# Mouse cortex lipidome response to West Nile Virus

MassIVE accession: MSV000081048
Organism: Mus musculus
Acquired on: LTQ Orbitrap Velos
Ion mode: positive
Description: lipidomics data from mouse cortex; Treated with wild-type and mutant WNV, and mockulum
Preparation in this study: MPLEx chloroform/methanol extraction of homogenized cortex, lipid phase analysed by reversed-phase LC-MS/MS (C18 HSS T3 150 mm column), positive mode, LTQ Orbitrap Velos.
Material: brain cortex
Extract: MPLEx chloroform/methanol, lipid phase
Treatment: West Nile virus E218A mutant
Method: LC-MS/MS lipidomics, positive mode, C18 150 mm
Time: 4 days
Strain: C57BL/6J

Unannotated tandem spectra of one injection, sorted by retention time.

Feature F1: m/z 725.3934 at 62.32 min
ABUNDANT (>30%): 708.2727 351.3389. LESS ABUNDANT (10-30%): 339.9611 333.3056. LOW ABUNDANCE (<10%): 706.7152.

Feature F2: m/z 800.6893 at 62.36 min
ABUNDANT (>30%): 782.7539 741.5553 659.6597 183.9619. LESS ABUNDANT (10-30%): 757.5432 548.4855. LOW ABUNDANCE (<10%): 783.5519 765.5139 758.9966 740.7545 660.7196 651.7075 638.6786 637.7855 620.6627 619.7483 617.6473 602.8510 543.4857 534.4945 486.2295 464.4923.

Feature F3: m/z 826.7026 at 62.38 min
ABUNDANT (>30%): 808.5953 767.5699 685.7550 664.7474. LESS ABUNDANT (10-30%): 783.6586 780.8484 728.5162 662.4657 660.8156 554.9030 448.1005 378.1170 264.2669 184.0322. LOW ABUNDANCE (<10%): 818.6646 809.4960 712.7908 632.6984 584.3974 559.2273 537.4742 415.3861.

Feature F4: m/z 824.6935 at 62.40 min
ABUNDANT (>30%): 765.5770 641.5883 619.6012 263.2560 262.2521 184.0727 146.9816. LESS ABUNDANT (10-30%): 758.6304 756.2753 715.7576 654.8828 633.0090 584.8225 578.1160 456.3409 366.9931 315.9474 125.1192.

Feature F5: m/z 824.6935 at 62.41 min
ABUNDANT (>30%): 765.6334. LOW ABUNDANCE (<10%): 806.9124 788.7070 766.7700 742.4850 683.4463 663.8311 662.6290 644.5695 643.6508 642.7448 619.5861 504.2509 372.3382 312.9319.

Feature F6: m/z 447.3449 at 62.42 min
ABUNDANT (>30%): 289.0850 141.0827. LESS ABUNDANT (10-30%): 429.3944 307.1847 85.0511. LOW ABUNDANCE (<10%): 430.8638 411.6687 405.2666 402.0404 373.3557 349.4223 316.3434 231.1199 148.9342.

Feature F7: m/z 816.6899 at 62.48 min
ABUNDANT (>30%): 798.4286 675.7061 654.6454 184.0735. LESS ABUNDANT (10-30%): 807.7197 780.5028 732.2678 718.5657 693.9396 673.6685 562.8289 561.0672 550.4673 494.7032. LOW ABUNDANCE (<10%): 758.6617 756.8438 505.4759 456.4516 395.3731 297.2693 272.2569.

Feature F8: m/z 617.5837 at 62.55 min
ABUNDANT (>30%): 599.6302 307.3352. LESS ABUNDANT (10-30%): 351.3137 333.3737 310.3789 309.2941 279.3182. LOW ABUNDANCE (<10%): 600.6649 587.6202 545.7554 543.5727 477.2953 463.5242 423.8643 361.4150 321.3607 305.2784 290.1006 282.2291 264.1145 235.0253 149.0495.

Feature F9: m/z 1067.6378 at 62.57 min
ABUNDANT (>30%): 899.4515 843.3903 787.3292. LESS ABUNDANT (10-30%): 955.5244 731.2664 417.2877. LOW ABUNDANCE (<10%): 929.7076 862.3578 784.7651 675.2116 667.6105 618.1852 554.6653 412.9071 376.6815 341.9898 287.3210 224.8059 224.2434 212.0638 175.9761 113.9235.

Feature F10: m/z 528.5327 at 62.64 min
ABUNDANT (>30%): 510.4151 456.4931 420.4911 415.4573 346.3756. LESS ABUNDANT (10-30%): 486.4933 483.4152 474.5547 468.2733 345.4117 304.2663. LOW ABUNDANCE (<10%): 519.9961 111.0431 108.9946.

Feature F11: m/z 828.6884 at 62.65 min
ABUNDANT (>30%): 184.0729. LOW ABUNDANCE (<10%): 167.9794 124.9992.

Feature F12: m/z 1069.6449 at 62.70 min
ABUNDANT (>30%): 957.5225 901.4620 900.4571 845.3965 844.3896. LESS ABUNDANT (10-30%): 1013.5836 956.5203 789.3387. LOW ABUNDANCE (<10%): 988.0080 967.6665 899.4221 653.0646 564.5352 361.7090 359.9779 331.2098 284.0789 250.2673 165.1553 144.1430 111.9142.

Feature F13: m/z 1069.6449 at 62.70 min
ABUNDANT (>30%): 1013.6088. LESS ABUNDANT (10-30%): 1012.8684 957.5377. LOW ABUNDANCE (<10%): 1014.5645 956.6105.

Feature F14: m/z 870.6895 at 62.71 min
ABUNDANT (>30%): 183.9915. LOW ABUNDANCE (<10%): 853.5981 852.7910 811.6711 809.1702 687.5725 606.5127.

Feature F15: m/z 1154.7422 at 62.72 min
ABUNDANT (>30%): 1096.8597. LESS ABUNDANT (10-30%): 1137.0955 1096.1561 1067.8221. LOW ABUNDANCE (<10%): 1135.8846 1098.4786 1069.9802 1040.6719 1011.5502 971.6493 926.8293 890.9784 840.7875 801.6001 626.6268 611.5135 608.5468 578.3113 556.3408 552.4183 519.3453 504.2724.

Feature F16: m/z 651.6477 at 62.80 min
ABUNDANT (>30%): 594.6464. LESS ABUNDANT (10-30%): 634.6886. LOW ABUNDANCE (<10%): 635.5909 633.9121 622.7441 593.6921 368.3775 342.3979 341.4015 171.2014.

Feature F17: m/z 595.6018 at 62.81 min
ABUNDANT (>30%): 311.3068 310.3163 309.3100. LESS ABUNDANT (10-30%): 328.3425 327.3558. LOW ABUNDANCE (<10%): 577.6959 576.6794 329.4089 312.3075.

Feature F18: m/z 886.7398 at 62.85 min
ABUNDANT (>30%): 630.6138 264.2679. LESS ABUNDANT (10-30%): 648.6236 252.2675. LOW ABUNDANCE (<10%): 809.4263 688.1323 667.4277 632.6147 618.6099 458.3976 384.3776 346.9155 288.1595 282.2770 215.0870 196.9032 192.0571 106.0818 93.9434 92.9174.

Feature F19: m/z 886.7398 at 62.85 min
ABUNDANT (>30%): 810.6990. LESS ABUNDANT (10-30%): 850.8256 648.7729. LOW ABUNDANCE (<10%): 869.6271 851.8081 828.7386 666.5844 552.6621.

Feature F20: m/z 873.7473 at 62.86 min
ABUNDANT (>30%): 184.0728. LESS ABUNDANT (10-30%): 186.0772 185.0764. LOW ABUNDANCE (<10%): 124.9996.

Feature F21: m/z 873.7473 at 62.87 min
ABUNDANT (>30%): 855.1501 832.5920 790.8901 507.4049 506.3829 467.4134 430.2747 184.0646. LESS ABUNDANT (10-30%): 855.9108 796.9497 771.8175 765.5347 648.5363 618.3389 590.6282 538.9689 514.7590 511.5234 488.4969 466.4073. LOW ABUNDANCE (<10%): 857.1084 607.3402.

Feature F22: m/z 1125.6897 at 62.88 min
ABUNDANT (>30%): 1062.1719 1019.9484 857.5244 749.4221 539.6915 519.4755 509.6605 498.1905 470.3503 389.4433. LESS ABUNDANT (10-30%): 1048.0765.

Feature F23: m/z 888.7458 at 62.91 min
ABUNDANT (>30%): 812.8259. LESS ABUNDANT (10-30%): 811.9034 650.7433. LOW ABUNDANCE (<10%): 870.7904 852.9841 830.8671 829.7882 810.8979 649.7576.

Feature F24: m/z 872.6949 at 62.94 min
ABUNDANT (>30%): 506.4405 183.9616. LESS ABUNDANT (10-30%): 466.3177 185.9726 185.0430. LOW ABUNDANCE (<10%): 855.7141 854.6719 782.8392 770.8558 710.3679 607.3764 591.1898 538.5042 537.7546 533.4406 514.6667 488.3239 429.4087 351.1571.

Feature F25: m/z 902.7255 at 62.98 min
ABUNDANT (>30%): 884.9558 846.3477 844.9235 577.3744 545.5538. LESS ABUNDANT (10-30%): 886.0275 883.7065 840.1117 829.7377 813.9783 804.6495 665.1357 660.9692 649.6140 648.7292 627.8127 581.4081 445.2065. LOW ABUNDANCE (<10%): 843.4479 546.7959 224.9535.

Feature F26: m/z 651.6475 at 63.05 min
ABUNDANT (>30%): 633.7026 593.5645 341.3543. LESS ABUNDANT (10-30%): 621.7598. LOW ABUNDANCE (<10%): 632.7599 631.6293 428.3855 395.4635 367.3362 325.3083 267.2263 266.2430 265.2231 264.3076 253.2390 239.2146 215.1539 201.1982 185.1536 173.1617 169.0800 140.9874.

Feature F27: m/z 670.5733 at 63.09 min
ABUNDANT (>30%): 652.6205 634.6093 286.2728 268.2623 250.2530. LESS ABUNDANT (10-30%): 582.6982 538.3614 519.2096 408.4207 366.1340 311.1025 254.2464 253.9087 251.2350 215.9958.

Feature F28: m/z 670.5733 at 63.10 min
ABUNDANT (>30%): 652.6207. LESS ABUNDANT (10-30%): 634.6215 625.6192 607.6473. LOW ABUNDANCE (<10%): 653.4824 614.7609 610.5054 408.4384 386.3993 311.2457 296.2865 268.3353.

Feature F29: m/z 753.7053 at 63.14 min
ABUNDANT (>30%): 735.7272 710.5187 709.6030 694.5707 655.5619 393.3145 392.2297 364.2985. LESS ABUNDANT (10-30%): 736.6279 612.6561 451.4818 390.3692 389.4341 365.2888 362.3258 361.3551. LOW ABUNDANCE (<10%): 734.7898 711.6157 707.8848 695.3781 693.6263 311.3177.

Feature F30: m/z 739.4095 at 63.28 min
ABUNDANT (>30%): 722.6123 721.9114 641.4735 452.3224 451.4440 340.0374 312.3767. LESS ABUNDANT (10-30%): 709.1561 698.4335 683.5509 668.0515 651.6377 600.4681 577.7124 562.4266 561.7061 546.3585 511.5294 453.3972 410.4587 343.2267 292.2607.
